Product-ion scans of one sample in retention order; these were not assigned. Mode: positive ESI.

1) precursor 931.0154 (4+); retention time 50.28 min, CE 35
M/Z: 1985.496, 1984.677, 1966.430, 901.770, 1956.397, 1946.200, 1164.417, 1975.013, 1926.608, 1849.951, 1991.282, 1968.371, 1923.159, 1960.173, 857.687, 1066.602, 1913.227, 994.184, 1922.424, 1950.868, 1152.071, 1972.590
RA: 100, 61, 37, 32, 27, 26, 25, 23, 18, 14, 13, 12, 9, 9, 9, 9, 8, 8, 8, 8, 7, 7

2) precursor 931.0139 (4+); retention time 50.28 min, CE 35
M/Z: 1998.535, 1966.039, 901.894, 1999.652, 1987.607, 1164.422, 1975.014, 1981.894, 1988.966, 1960.549, 1094.231, 857.482, 1921.942, 1871.633, 1970.640, 1977.200, 1963.438, 1978.935, 1929.769, 1949.432, 1958.697, 1151.883
RA: 100, 98, 67, 62, 62, 48, 42, 41, 38, 32, 26, 24, 22, 22, 20, 20, 18, 17, 17, 15, 15, 14

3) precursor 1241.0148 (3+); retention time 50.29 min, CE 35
M/Z: 1975.225, 1641.214, 1285.849, 1490.596, 1998.100, 1164.489, 1202.141, 1131.052, 1131.691, 1314.406, 1461.056, 1973.000, 1999.193, 1151.746, 1984.680, 1412.738, 1094.632, 1066.485, 1412.136, 1949.365, 1979.192, 1184.613
RA: 100, 65, 62, 46, 38, 36, 35, 34, 32, 30, 28, 27, 22, 20, 19, 18, 17, 16, 15, 14, 13, 13

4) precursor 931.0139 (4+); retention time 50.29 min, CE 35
M/Z: 901.963, 1164.626, 1983.409, 1978.528, 1094.657, 994.005, 1285.871, 1314.432, 1229.252, 857.650, 1997.982, 1988.433, 1967.206, 1131.237, 1970.893, 873.547, 1982.537, 859.417, 876.317, 1956.183, 1934.569, 1984.525
RA: 100, 73, 52, 42, 34, 19, 18, 16, 16, 15, 14, 14, 13, 11, 10, 9, 9, 9, 8, 8, 7, 6

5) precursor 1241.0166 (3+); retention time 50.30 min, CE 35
M/Z: 1131.433, 1285.977, 1641.301, 1966.829, 1412.647, 1490.704, 1202.472, 1151.684, 1957.144, 1314.451, 1949.012, 1982.351, 1642.123, 1898.153, 1164.662, 1461.027, 1184.759, 1094.678, 1315.192, 1286.769, 921.246, 898.654
RA: 100, 84, 79, 75, 63, 58, 56, 53, 53, 51, 48, 47, 44, 43, 43, 41, 33, 27, 25, 22, 22, 21

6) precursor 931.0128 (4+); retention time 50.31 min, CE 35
M/Z: 1996.670, 1967.031, 1938.866, 901.750, 1945.306, 1975.695, 1978.192, 1966.127, 1998.034, 1970.790, 1967.985, 1164.366, 1094.200, 1964.267, 1941.536, 1972.036, 1927.541, 1933.247, 1988.477, 1909.194, 1955.507, 1981.193
RA: 100, 93, 52, 43, 29, 29, 29, 23, 22, 21, 19, 18, 17, 15, 14, 13, 12, 11, 9, 8, 8, 8

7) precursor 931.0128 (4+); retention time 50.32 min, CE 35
M/Z: 1994.347, 901.864, 1951.926, 1948.576, 1164.437, 1976.235, 1885.746, 1950.842, 1999.749, 1131.132, 1988.525, 1971.700, 1982.168, 1960.636, 1094.284, 1944.448, 1314.475, 1806.304, 857.557, 994.066, 1785.556, 873.710
RA: 100, 68, 34, 34, 33, 30, 26, 26, 19, 18, 18, 13, 12, 12, 11, 11, 10, 10, 10, 10, 9, 9

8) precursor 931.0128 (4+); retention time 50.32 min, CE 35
M/Z: 1963.429, 902.087, 1976.693, 1164.658, 1094.534, 1966.682, 1993.651, 1953.501, 1995.662, 876.853, 1936.330, 994.171, 1202.252, 1982.949, 1229.408, 1894.394, 1988.641, 1996.966, 1285.953, 1960.701, 857.572, 1066.816
RA: 100, 92, 43, 37, 32, 22, 17, 16, 13, 11, 10, 10, 10, 10, 8, 8, 8, 7, 7, 7, 7, 6

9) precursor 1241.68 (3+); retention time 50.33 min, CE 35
M/Z: 1968.551, 1930.311, 1966.958, 1996.658, 1954.030, 1977.266, 1816.227, 1412.720, 1490.611, 1982.477, 1945.997, 1131.271, 1164.540, 1931.080, 1909.536, 1971.748, 1641.833, 1285.561, 1941.712, 1640.940, 1066.682, 1835.992
RA: 100, 74, 53, 35, 28, 19, 17, 16, 16, 15, 14, 13, 12, 11, 10, 9, 8, 8, 7, 7, 7, 7

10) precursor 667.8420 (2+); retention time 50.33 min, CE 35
M/Z: 994.400, 341.310, 847.406, 716.258, 698.392, 488.324, 619.303, 718.301, 1013.685, 617.287, 244.152, 976.399, 599.310, 761.093, 993.731, 507.150, 324.224, 1073.701, 786.563, 1091.745
RA: 100, 58, 42, 35, 27, 21, 21, 11, 10, 9, 6, 5, 5, 3, 3, 3, 3, 2, 2, 2

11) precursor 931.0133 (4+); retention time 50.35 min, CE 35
M/Z: 1958.365, 1838.007, 1995.907, 1888.631, 1967.321, 1978.192, 1993.063, 1793.107, 1999.290, 1991.745, 901.671, 1910.581, 1950.880, 1932.742, 1987.692, 1928.753, 1968.016, 1866.461, 1900.857, 1904.292, 1956.007, 1164.344
RA: 100, 85, 84, 77, 68, 58, 57, 56, 52, 43, 35, 31, 30, 30, 25, 24, 24, 22, 21, 19, 19, 18

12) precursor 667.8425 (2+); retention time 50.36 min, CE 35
M/Z: 994.409, 341.268, 716.379, 698.359, 619.274, 847.431, 1013.609, 488.318, 617.276, 786.594, 718.337, 244.069, 916.532, 673.400, 976.442, 599.361, 1091.899, 993.670, 1091.236, 829.495, 592.265
RA: 100, 77, 58, 44, 34, 28, 20, 16, 9, 6, 6, 5, 5, 5, 4, 4, 4, 3, 3, 3, 2

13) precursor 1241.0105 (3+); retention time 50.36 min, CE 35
M/Z: 1932.454, 1983.575, 1998.202, 1131.204, 1943.389, 1641.318, 1285.959, 1959.232, 1990.329, 1966.707, 1314.390, 1184.577, 1202.438, 1986.100, 1491.151, 1460.947, 1490.330, 1151.654, 1164.333, 1939.712, 1992.852, 1915.701
RA: 100, 41, 35, 30, 29, 27, 26, 25, 17, 17, 15, 14, 13, 13, 11, 11, 10, 10, 10, 10, 9, 7

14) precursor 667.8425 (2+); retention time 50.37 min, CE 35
M/Z: 994.421, 341.226, 716.337, 847.253, 698.357, 995.409, 619.311, 1013.502, 488.254, 717.309, 617.372, 342.375, 699.354, 1091.374, 976.456, 1014.681, 718.258, 489.196, 618.691, 620.254, 244.306, 786.534
RA: 100, 58, 52, 29, 26, 23, 22, 20, 19, 16, 11, 7, 6, 6, 6, 5, 5, 4, 3, 3, 3, 3

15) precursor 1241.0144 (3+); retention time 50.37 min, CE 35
M/Z: 1941.845, 1843.221, 1997.452, 1956.349, 1925.087, 1955.575, 1959.952, 1975.785, 1936.342, 1865.005, 1131.280, 1948.345, 1971.039, 1982.009, 1285.704, 1982.888, 1882.563, 1151.756, 1264.934, 1641.489, 1314.357, 1461.244
RA: 100, 82, 81, 72, 57, 54, 54, 53, 52, 37, 30, 29, 26, 21, 20, 20, 19, 18, 17, 17, 16, 16

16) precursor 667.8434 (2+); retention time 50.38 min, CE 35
M/Z: 994.356, 341.242, 698.376, 716.229, 619.243, 847.336, 1013.624, 488.307, 617.377, 1091.546, 718.554, 819.897, 976.254, 244.057, 507.536, 890.041, 688.017, 577.023, 783.890, 786.483, 571.457
RA: 100, 53, 33, 31, 30, 23, 14, 12, 11, 8, 8, 6, 5, 5, 4, 3, 3, 3, 2, 2, 2

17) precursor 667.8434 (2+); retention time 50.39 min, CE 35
M/Z: 994.362, 341.289, 716.256, 995.444, 698.301, 619.202, 847.326, 488.287, 1013.438, 848.370, 617.370, 717.308, 718.406, 620.238, 244.077, 699.421, 1014.630, 342.309, 829.514, 719.522, 976.445, 966.540
RA: 100, 75, 50, 35, 30, 29, 26, 19, 18, 14, 10, 7, 6, 6, 6, 5, 5, 4, 4, 3, 3, 3

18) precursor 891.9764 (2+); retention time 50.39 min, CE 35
M/Z: 1057.530, 725.388, 707.498, 1058.583, 1551.348, 1173.660, 859.997, 726.425, 1174.344, 1777.093, 1255.724, 708.501, 816.874, 1156.619, 1006.693, 1073.291, 1179.829, 873.883, 1726.521, 1240.007, 1451.733, 1307.739
RA: 100, 47, 37, 12, 12, 9, 7, 7, 6, 6, 6, 6, 4, 4, 4, 4, 4, 3, 3, 3, 3, 3

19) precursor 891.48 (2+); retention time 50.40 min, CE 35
M/Z: 818.169, 1762.189, 1074.084, 1057.453, 946.707, 877.134, 1455.627, 707.429, 809.442, 1073.283, 611.878, 1435.686, 1545.064, 867.454, 777.266, 965.724, 848.924, 870.440, 874.073, 1156.534, 794.306, 313.598
RA: 100, 68, 53, 48, 47, 44, 43, 36, 30, 29, 24, 23, 21, 20, 19, 18, 17, 15, 14, 14, 14, 13

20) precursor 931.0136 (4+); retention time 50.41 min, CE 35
M/Z: 902.035, 1965.275, 1164.855, 1094.561, 1985.764, 902.778, 1941.189, 1989.956, 1978.678, 1993.604, 876.703, 1995.381, 857.565, 1936.157, 1963.635, 1165.571, 994.443, 1954.197, 1782.922, 1969.441, 1991.135, 1983.346
RA: 100, 61, 60, 47, 34, 33, 32, 31, 29, 27, 25, 24, 24, 22, 20, 19, 18, 18, 15, 15, 14, 14

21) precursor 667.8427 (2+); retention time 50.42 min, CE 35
M/Z: 994.371, 341.296, 716.296, 995.424, 847.341, 698.271, 619.261, 488.330, 699.328, 1013.488, 717.459, 718.310, 244.188, 1014.428, 848.467, 599.370, 620.298, 617.349, 976.445, 1092.760, 342.254, 1091.484
RA: 100, 88, 55, 42, 40, 32, 26, 16, 16, 15, 14, 12, 10, 10, 8, 8, 7, 7, 6, 6, 5, 4

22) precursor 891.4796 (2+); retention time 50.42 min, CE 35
M/Z: 1057.665, 725.525, 707.423, 1174.426, 626.283, 1156.712, 1307.820, 1066.598, 1058.573, 708.420, 1311.704, 728.487, 772.222, 816.816, 1451.919, 1101.724, 596.711, 769.577, 1618.842, 1385.377, 535.957, 325.982
RA: 100, 62, 41, 14, 9, 9, 6, 6, 6, 5, 5, 5, 4, 4, 4, 4, 3, 3, 3, 3, 3, 3

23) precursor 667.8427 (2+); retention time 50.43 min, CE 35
M/Z: 341.238, 995.501, 994.672, 848.339, 716.419, 717.375, 698.335, 699.256, 342.279, 847.457, 996.438, 620.283, 619.322, 1014.711, 489.210, 488.309, 618.539, 1013.721, 718.368, 993.916, 849.419, 617.261
RA: 100, 99, 58, 38, 38, 34, 34, 31, 30, 29, 26, 22, 21, 21, 20, 20, 14, 13, 10, 10, 8, 7

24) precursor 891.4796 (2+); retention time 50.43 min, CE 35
M/Z: 1057.511, 1058.624, 725.527, 726.442, 707.430, 708.506, 817.273, 1174.724, 1157.668, 1059.731, 1235.557, 918.152, 626.534, 729.289, 1076.291, 975.768, 1308.766, 909.674, 781.793, 1066.505, 1156.666, 1180.639
RA: 100, 82, 61, 60, 56, 30, 23, 20, 18, 16, 13, 12, 11, 10, 9, 8, 8, 7, 7, 6, 6, 6

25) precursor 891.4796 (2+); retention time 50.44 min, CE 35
M/Z: 848.787, 1057.835, 850.288, 864.264, 873.649, 773.234, 861.541, 994.974, 853.677, 1723.175, 1013.430, 1678.970, 1618.768, 725.526, 876.528, 563.486, 863.452, 1173.510, 762.215, 556.559, 837.510, 1664.237
RA: 100, 48, 47, 44, 37, 26, 26, 25, 24, 23, 22, 22, 19, 18, 14, 13, 13, 13, 12, 12, 12, 12

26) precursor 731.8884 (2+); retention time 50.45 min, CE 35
M/Z: 1047.552, 1161.602, 934.534, 1023.560, 835.400, 416.357, 628.269, 616.021, 302.326, 440.384, 529.230, 895.648, 838.324, 713.624, 818.390, 876.344, 686.537, 1020.793, 568.092, 399.394, 1025.605, 566.252
RA: 100, 48, 41, 41, 32, 30, 25, 17, 16, 14, 13, 13, 10, 10, 9, 9, 7, 7, 6, 5, 5, 5

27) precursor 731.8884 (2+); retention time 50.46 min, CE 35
M/Z: 1047.528, 1161.554, 302.067, 934.622, 835.465, 1162.537, 628.386, 529.477, 1048.753, 629.743, 1023.703, 440.438, 364.208, 416.510, 601.127, 415.882, 1024.585, 395.277, 895.679, 560.280, 896.714, 398.208
RA: 100, 54, 48, 29, 28, 21, 20, 18, 17, 15, 15, 13, 12, 11, 11, 9, 8, 8, 8, 7, 7, 6

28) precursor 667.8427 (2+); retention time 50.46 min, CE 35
M/Z: 995.376, 341.228, 994.333, 716.353, 698.320, 848.309, 717.354, 996.393, 699.345, 619.344, 342.167, 847.316, 488.285, 1014.649, 618.565, 617.427, 1013.605, 620.324, 489.302, 244.114, 849.436, 718.327
RA: 100, 75, 66, 48, 37, 34, 29, 28, 27, 26, 25, 24, 22, 22, 13, 13, 13, 12, 11, 9, 7, 7

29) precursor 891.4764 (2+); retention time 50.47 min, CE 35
M/Z: 1057.557, 707.488, 725.486, 1058.464, 1173.760, 815.989, 817.384, 626.369, 1157.400, 1009.975, 1307.708, 1255.439, 871.846, 1772.373, 808.573, 782.022, 960.935, 475.476, 711.328, 1156.406, 1618.748, 996.054
RA: 100, 33, 31, 16, 16, 8, 8, 7, 7, 6, 5, 4, 4, 4, 4, 4, 4, 4, 3, 3, 3, 3

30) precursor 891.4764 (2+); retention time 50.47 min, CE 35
M/Z: 1766.916, 1029.230, 1173.422, 1031.069, 1275.994, 883.497, 725.450, 874.566, 1669.948, 660.475, 1028.537, 707.563, 863.649, 1003.859, 1719.281, 778.315, 823.443, 1335.890, 873.531, 1687.698, 1124.088, 1692.720
RA: 100, 86, 62, 57, 47, 41, 39, 36, 34, 26, 26, 24, 22, 14, 13, 11, 10, 9, 9, 8, 7, 7

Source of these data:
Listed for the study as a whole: food metagenome, blank sample
MS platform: LTQ-FT (Thermo Fisher Scientific)
Sample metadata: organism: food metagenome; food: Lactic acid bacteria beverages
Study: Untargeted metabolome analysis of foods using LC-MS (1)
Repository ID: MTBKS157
